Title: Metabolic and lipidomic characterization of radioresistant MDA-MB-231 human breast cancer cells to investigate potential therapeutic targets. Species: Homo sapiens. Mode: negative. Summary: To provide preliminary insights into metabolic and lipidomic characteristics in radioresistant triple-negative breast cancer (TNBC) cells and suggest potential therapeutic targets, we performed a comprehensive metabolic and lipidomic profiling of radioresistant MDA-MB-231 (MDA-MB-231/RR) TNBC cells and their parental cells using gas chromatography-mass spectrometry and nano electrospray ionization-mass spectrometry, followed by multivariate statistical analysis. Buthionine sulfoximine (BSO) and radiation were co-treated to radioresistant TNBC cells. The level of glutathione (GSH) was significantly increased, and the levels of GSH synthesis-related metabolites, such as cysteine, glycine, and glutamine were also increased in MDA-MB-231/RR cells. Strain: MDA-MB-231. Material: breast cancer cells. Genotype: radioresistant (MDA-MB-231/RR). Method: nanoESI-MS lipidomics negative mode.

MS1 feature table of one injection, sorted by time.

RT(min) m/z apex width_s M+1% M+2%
0.43 762.6 3.6e3 6 - -
0.43 863.3 3.4e3 2 - -
0.43 764.5 3.3e3 6 59 -
0.43 693.5 3.3e3 11 50 -
0.44 509.1 5.8e3 5 - -
0.44 749.6 4.0e3 8 - -
0.44 1038.4 3.0e3 7 - -
0.44 539.0 6.6e3 4 49 -
0.44 559.6 4.7e3 8 - -
0.44 550.1 4.2e3 6 - -
0.44 557.6 4.2e3 8 - -
0.44 630.0 3.3e3 5 - -
0.44 618.0 3.0e3 8 58 -
0.44 1060.0 2.9e3 9 - -
0.44 793.4 2.8e3 7 - -
0.44 1068.8 2.8e3 1 79 -
0.44 784.3 4.3e3 4 - -
0.44 568.3 3.8e3 1 - -
0.44 764.7 3.0e3 1 66 -
0.44 790.9 2.9e3 2 - -
0.44 761.4 6.2e3 9 - -
0.44 750.5 4.7e3 4 - -
0.44 721.5 3.5e3 2 - -
0.44 818.0 3.5e3 2 - -
0.44 634.1 3.0e3 8 - -
0.44 624.4 2.7e3 4 - -
0.44 718.5 7.0e3 6 - -
0.44 595.2 6.1e3 8 - -
0.44 615.8 5.6e3 4 - -
0.44 631.0 4.3e3 19 - -
0.44 888.7 3.7e3 3 - -
0.44 567.8 3.5e3 3 - -
0.44 721.5 3.4e3 5 - -
0.44 599.9 3.3e3 7 - -
0.44 777.5 2.9e3 7 - -
0.45 558.0 4.6e3 3 - -
0.45 774.7 3.7e3 1 - -
0.45 551.1 3.6e3 7 - -
0.45 549.1 3.5e3 10 - -
0.45 577.4 5.0e3 5 - -
0.45 632.9 4.8e3 6 - -
0.45 589.6 3.6e3 7 - -
0.45 605.0 3.4e3 9 - -
0.45 1012.0 3.2e3 4 - -
0.45 591.4 3.1e3 5 - -
0.45 1030.4 2.7e3 7 - -
0.45 818.4 6.5e3 16 - -
0.45 758.1 5.0e3 11 - -
0.45 588.9 4.7e3 13 - -
0.45 775.6 4.3e3 10 - -
0.45 1037.5 2.8e3 6 - -
0.45 637.9 2.7e3 8 - -
0.45 535.8 6.9e3 5 - -
0.45 750.7 3.5e3 3 - -
0.45 819.8 3.1e3 2 - -
0.45 1088.0 3.0e3 3 - -
0.46 761.0 6.4e3 10 - -
0.46 557.2 5.2e3 5 - -
0.46 833.7 3.9e3 5 - -
0.46 776.5 3.6e3 7 - -
0.46 576.9 3.1e3 5 - -
0.46 575.3 2.7e3 10 - -
0.46 790.4 5.9e3 5 45 -
0.46 590.0 4.9e3 5 - -
0.46 509.3 4.5e3 3 - -
0.46 861.6 3.6e3 7 55 -
0.46 883.6 3.1e3 7 - -
0.46 642.0 2.8e3 12 - -
0.46 886.4 5.1e3 1 - -
0.46 863.6 4.9e3 10 - -
0.46 1086.6 3.0e3 8 - -
0.46 597.2 2.9e3 1 - -
0.46 821.5 2.7e3 1 - -
0.46 590.3 5.0e3 2 - -
0.46 819.6 4.3e3 3 - -
0.46 634.8 3.4e3 3 - -
0.46 1014.6 3.0e3 11 - -
0.46 589.3 2.8e3 1 - -
0.46 1087.2 2.7e3 6 - -
0.46 625.4 2.7e3 5 - -
0.46 761.3 7.0e3 11 - -
0.46 593.8 6.3e3 1 - -
0.46 835.6 4.7e3 8 - -
0.46 810.3 4.6e3 8 - -
0.46 615.3 4.0e3 6 - -
0.46 831.6 3.7e3 6 - -
0.46 606.3 3.1e3 1 - -
0.47 806.9 5.2e3 4 - -
0.47 1085.2 3.1e3 4 - -
0.47 1037.8 3.1e3 15 - -
0.47 837.5 3.1e3 7 - -
0.47 581.8 3.0e3 1 - -
0.47 598.6 2.8e3 2 - -
0.47 659.0 2.7e3 6 - -
0.47 745.5 2.7e3 2 - -
0.47 784.7 4.8e3 9 - -
0.47 766.6 4.3e3 5 - -
0.47 810.8 2.9e3 2 - -
0.47 639.8 2.9e3 6 - -
0.47 656.1 2.8e3 3 - -
0.47 809.4 4.4e3 14 - -
0.47 722.5 3.8e3 4 48 -
0.47 510.1 2.9e3 7 - -
0.47 556.6 5.1e3 4 - -
0.47 806.4 4.6e3 4 - -
0.47 819.4 4.2e3 10 - -
0.47 804.5 2.8e3 4 - -
0.47 561.3 6.7e3 1 - -
0.47 616.0 6.1e3 4 - -
0.47 640.2 3.2e3 14 - -
0.47 764.6 2.9e3 1 - -
0.47 548.7 2.7e3 3 - -
0.48 607.2 5.9e3 2 - -
0.48 718.7 5.5e3 3 - -
0.48 591.8 4.1e3 2 - -
0.48 635.0 3.5e3 1 - -
0.48 636.2 2.7e3 9 - -
0.48 596.2 7.2e3 11 - -
0.48 566.3 6.6e3 1 - -
0.48 578.1 6.6e3 6 58 -
0.48 613.3 4.7e3 5 - -
0.48 836.4 3.4e3 4 - -
0.48 637.1 3.0e3 7 - -
0.48 775.3 2.8e3 2 - -
0.48 509.0 5.3e3 3 - -
0.48 591.1 4.6e3 6 - -
0.48 834.5 4.3e3 6 - -
0.48 888.6 3.4e3 2 - -
0.48 864.5 3.3e3 12 - -
0.48 742.6 2.8e3 5 65 -
0.48 808.1 6.8e3 8 - -
0.48 612.8 5.9e3 10 - -
0.48 588.3 4.6e3 4 - -
0.48 552.1 4.5e3 10 - -
0.48 577.3 4.1e3 4 - -
0.48 766.6 3.8e3 4 - -
0.48 1065.0 3.4e3 12 - -
0.48 791.3 3.0e3 4 - -
0.48 746.4 2.9e3 5 - -
0.48 745.6 2.8e3 1 - -
0.49 758.1 5.0e3 12 - -
0.49 580.3 4.7e3 4 - -
0.49 593.2 3.3e3 8 - -
0.49 641.5 2.9e3 5 - -
0.49 873.5 2.8e3 6 - -
0.49 748.6 6.4e3 6 45 -
0.49 750.6 4.1e3 4 - -
0.49 774.5 3.6e3 7 - -
0.49 766.7 3.4e3 1 - -
0.49 639.3 3.0e3 7 - -
0.49 1041.0 2.9e3 2 - -
0.49 539.0 7.0e3 11 - -
0.49 538.3 5.8e3 3 - -
0.49 557.0 5.8e3 3 - -
0.49 614.1 4.9e3 12 - -
0.49 1040.3 3.8e3 4 105 -
0.49 773.5 3.7e3 4 - -
0.49 776.6 3.4e3 7 - -
0.49 1039.2 3.3e3 9 - -
0.49 886.7 5.5e3 1 - -
0.49 589.2 4.8e3 6 - -
0.49 594.7 4.4e3 1 - -
0.49 538.5 3.8e3 1 - -
0.49 590.7 3.1e3 3 - -
0.49 820.4 2.9e3 3 - -
0.49 1038.4 2.8e3 6 - -
0.49 626.2 2.8e3 3 - -
0.50 632.9 4.7e3 5 - -
0.50 617.0 3.6e3 3 - -
0.50 1059.1 2.7e3 1 - -
0.50 556.9 5.7e3 5 - -
0.50 551.1 3.7e3 7 - -
0.50 1012.5 3.3e3 3 - -
0.50 759.5 5.9e3 7 - -
0.50 818.2 4.7e3 3 - -
0.50 862.7 2.8e3 4 - -
0.50 560.3 5.2e3 9 - -
0.50 1042.6 3.1e3 4 - -
0.50 1086.6 2.7e3 1 - -
0.50 761.5 6.3e3 5 - -
0.50 582.3 6.1e3 7 - -
0.50 1064.5 3.8e3 9 - -
0.50 666.2 3.5e3 8 - -
0.50 1043.5 3.4e3 6 - -
0.50 745.5 3.3e3 6 - -
0.50 1014.5 3.1e3 2 - -
0.51 835.8 3.2e3 2 - -
0.51 764.5 3.1e3 7 - -
0.51 629.9 3.0e3 2 - -
0.51 609.6 5.7e3 7 - -
0.51 598.3 3.2e3 9 - -
0.51 576.7 3.1e3 6 - -
0.51 631.6 3.0e3 5 - -
0.51 566.4 7.0e3 1 - -
0.51 615.9 6.0e3 5 - -
0.51 592.2 5.2e3 7 - -
0.51 863.5 4.8e3 2 - -
0.51 550.2 4.7e3 5 - -
0.51 883.5 3.4e3 6 - -
0.51 832.2 3.3e3 27 - -
0.51 552.7 2.9e3 1 - -
0.51 595.9 4.5e3 5 - -
0.51 722.4 4.1e3 4 - -
0.51 630.4 3.7e3 4 - -
0.51 775.5 3.6e3 12 - -
0.51 640.0 3.1e3 7 - -
0.51 1062.7 2.9e3 10 - -
0.51 623.9 2.7e3 11 - -
0.51 568.2 5.8e3 4 - -
0.51 837.4 2.8e3 8 - -
0.52 789.3 6.5e3 7 77 -
0.52 614.3 4.4e3 9 - -
0.52 1036.5 3.0e3 8 - -
0.52 508.2 2.7e3 6 - -
0.52 1040.4 4.8e3 2 - -
0.52 558.0 4.2e3 7 - -
0.52 716.5 3.2e3 7 - -
0.52 1042.7 3.0e3 1 58 -
0.52 533.0 2.8e3 4 - -
0.52 747.3 6.0e3 1 - -
0.52 886.7 5.4e3 1 - -
0.52 567.1 5.0e3 6 - -
0.52 791.4 3.3e3 8 - -
0.52 1039.5 3.3e3 9 - -
0.52 549.0 3.0e3 8 - -
0.52 1063.9 3.0e3 18 - -
0.52 773.6 2.9e3 8 - -
0.52 783.4 2.8e3 9 - -
0.52 567.7 2.8e3 1 - -
0.52 1087.3 2.7e3 4 - -
0.52 577.8 6.4e3 3 - -
0.52 818.4 6.2e3 7 - -
0.52 863.6 5.8e3 6 - -
0.52 511.0 5.2e3 11 - -
0.52 804.6 2.8e3 3 - -
0.52 638.1 2.7e3 9 - -
0.53 593.8 6.8e3 3 - -
0.53 607.1 5.8e3 6 - -
0.53 558.5 5.7e3 1 - -
0.53 784.0 4.9e3 3 - -
0.53 615.2 4.5e3 5 - -
0.53 556.5 4.3e3 1 - -
0.53 805.1 3.6e3 4 - -
0.53 617.2 3.5e3 6 - -
0.53 616.6 3.3e3 3 - -
0.53 635.0 3.0e3 10 - -
0.53 1040.9 2.9e3 3 - -
0.53 1042.3 2.7e3 7 - -
0.53 886.6 6.7e3 10 - -
0.53 632.6 4.6e3 9 - -
0.53 1068.8 4.1e3 6 - -
0.53 642.0 4.1e3 7 - -
0.53 836.5 3.9e3 7 - -
0.53 508.6 3.2e3 5 - -
0.53 548.2 3.1e3 4 - -
0.53 693.6 2.8e3 11 - -
0.53 1012.5 2.8e3 6 76 -
0.53 608.2 7.2e3 13 - -
0.53 1065.4 4.0e3 9 100 -
0.53 818.6 4.8e3 2 - -
0.53 831.5 3.3e3 13 - -
0.53 639.8 3.2e3 19 - -
0.53 1068.5 2.8e3 8 - -
0.53 804.7 2.7e3 2 - -
0.53 565.8 7.2e3 4 - -
0.53 749.5 3.5e3 2 - -
0.53 861.6 3.3e3 8 - -
0.53 1089.7 2.8e3 5 - -
0.54 610.6 6.6e3 2 - -
0.54 592.2 5.4e3 5 - -
0.54 508.9 5.1e3 9 - -
0.54 510.0 3.4e3 8 - -
0.54 865.5 3.0e3 7 - -
0.54 583.5 6.8e3 10 - -
0.54 774.8 3.2e3 2 - -
0.54 746.6 3.2e3 6 - -
0.54 1043.5 3.0e3 10 - -
0.54 1086.5 2.9e3 7 - -
0.54 748.6 7.0e3 7 - -
0.54 718.6 6.5e3 2 - -
0.54 887.6 5.7e3 2 - -
0.54 835.6 4.7e3 11 - -
0.54 834.4 4.6e3 5 - -
0.54 722.6 4.1e3 6 55 -
0.54 819.1 3.9e3 4 - -
0.54 812.4 2.8e3 7 - -
0.54 833.1 2.7e3 5 - -
0.54 758.1 5.8e3 11 - -
0.54 613.4 4.4e3 3 - -
0.54 600.0 4.1e3 11 - -
0.54 776.5 3.4e3 5 - -
0.54 604.9 3.2e3 14 - -
0.54 816.4 2.9e3 7 - -
0.54 634.0 2.7e3 4 - -
0.54 911.5 2.7e3 5 - -
0.54 566.4 5.9e3 1 - -
0.54 606.4 5.2e3 6 - -
0.54 613.9 5.1e3 5 - -
0.54 576.1 5.0e3 7 - -
0.54 630.7 4.3e3 6 - -
0.54 832.6 3.4e3 6 - -
0.54 721.5 3.1e3 5 - -
0.54 830.7 2.7e3 3 - -
0.55 789.5 7.1e3 2 79 -
0.55 539.3 6.5e3 2 - -
0.55 612.8 5.2e3 6 - -
0.55 534.3 5.1e3 3 - -
0.55 719.6 4.7e3 8 - -
0.55 805.5 4.2e3 5 - -
0.55 744.6 3.5e3 4 - -
0.55 1068.2 3.3e3 15 - -
0.55 884.9 3.3e3 2 - -
0.55 835.2 3.2e3 3 - -
0.55 634.0 2.8e3 7 - -
0.55 759.2 5.1e3 2 - -
0.55 626.1 3.2e3 6 - -
0.55 775.2 2.7e3 1 - -
0.55 560.5 5.9e3 3 - -
0.55 804.4 3.4e3 12 - -
0.55 792.4 3.3e3 7 - -
0.55 844.5 2.9e3 6 - -
0.55 830.9 2.7e3 9 - -
0.55 591.4 3.9e3 12 - -
0.55 1064.6 3.9e3 3 - -
0.55 594.8 3.6e3 4 - -
0.55 864.6 3.5e3 5 57 -
0.55 845.4 2.8e3 7 - -
0.55 1088.6 2.7e3 7 - -
0.56 808.4 7.2e3 15 - -
0.56 749.6 3.8e3 4 - -
0.56 1062.4 3.5e3 9 76 -
0.56 744.7 3.3e3 2 - -
0.56 533.7 2.9e3 4 - -
0.56 836.0 2.8e3 1 - -
0.56 750.5 3.9e3 7 - -
0.56 1014.5 3.3e3 7 - -
0.56 1080.5 2.8e3 2 - -
0.56 607.9 6.6e3 2 - -
0.56 590.1 6.0e3 8 - -
0.56 809.4 3.7e3 3 - -
0.56 630.2 2.9e3 4 - -
0.56 539.1 6.8e3 12 50 -
0.56 758.2 4.9e3 1 - -
0.56 581.1 4.4e3 9 - -
0.56 835.8 4.2e3 5 - -
0.56 836.5 4.0e3 7 - -
0.56 746.4 3.0e3 7 - -
0.56 1090.4 2.8e3 4 - -
0.56 600.8 2.8e3 8 - -
0.56 742.7 2.7e3 3 - -
0.56 720.5 2.7e3 6 - -
0.57 588.4 4.1e3 4 - -
0.57 615.1 4.0e3 16 - -
0.57 1040.3 3.6e3 5 - -
0.57 548.1 2.8e3 4 - -
0.57 1069.4 2.7e3 9 - -
0.57 537.9 6.1e3 12 - -
0.57 556.5 3.9e3 6 - -
0.57 641.0 3.1e3 6 - -
0.57 612.0 7.3e3 8 - -
0.57 595.6 3.5e3 3 - -
0.57 551.0 3.4e3 4 - -
0.57 1040.3 3.4e3 8 - -
0.57 816.4 3.1e3 9 - -
0.57 792.6 3.0e3 3 - -
0.57 639.0 2.7e3 4 - -
0.57 790.3 6.4e3 4 - -
0.57 886.6 6.0e3 3 - -
0.57 600.1 4.2e3 5 - -
0.57 749.6 3.9e3 5 - -
0.57 634.0 3.5e3 7 - -
0.57 719.7 3.4e3 1 - -
0.57 719.0 3.1e3 2 - -
0.57 1060.3 3.1e3 16 - -
0.57 1042.5 3.1e3 3 - -
0.57 1065.6 3.1e3 2 - -
0.57 1088.3 2.9e3 7 - -
0.58 789.4 7.2e3 4 - -
0.58 766.5 5.0e3 6 - -
0.58 592.1 5.0e3 4 - -
0.58 609.8 6.6e3 2 - -
0.58 582.4 6.4e3 9 - -
0.58 568.1 5.4e3 5 - -
0.58 509.4 4.4e3 2 - -
0.58 1063.8 2.8e3 2 - -
0.58 820.5 2.8e3 9 - -
0.58 535.9 6.7e3 6 - -
0.58 567.0 5.0e3 5 - -
0.58 580.1 4.5e3 7 - -
0.58 810.1 4.3e3 17 - -
0.58 576.0 4.1e3 3 - -
0.58 568.5 4.1e3 2 - -
0.58 834.5 3.9e3 5 - -
0.58 606.1 3.8e3 2 - -
0.58 622.1 2.9e3 4 - -
0.58 615.9 7.0e3 8 - -
0.58 607.3 6.2e3 5 - -
0.58 748.6 6.2e3 4 - -
0.58 552.2 5.7e3 3 - -
0.58 597.3 3.6e3 5 - -
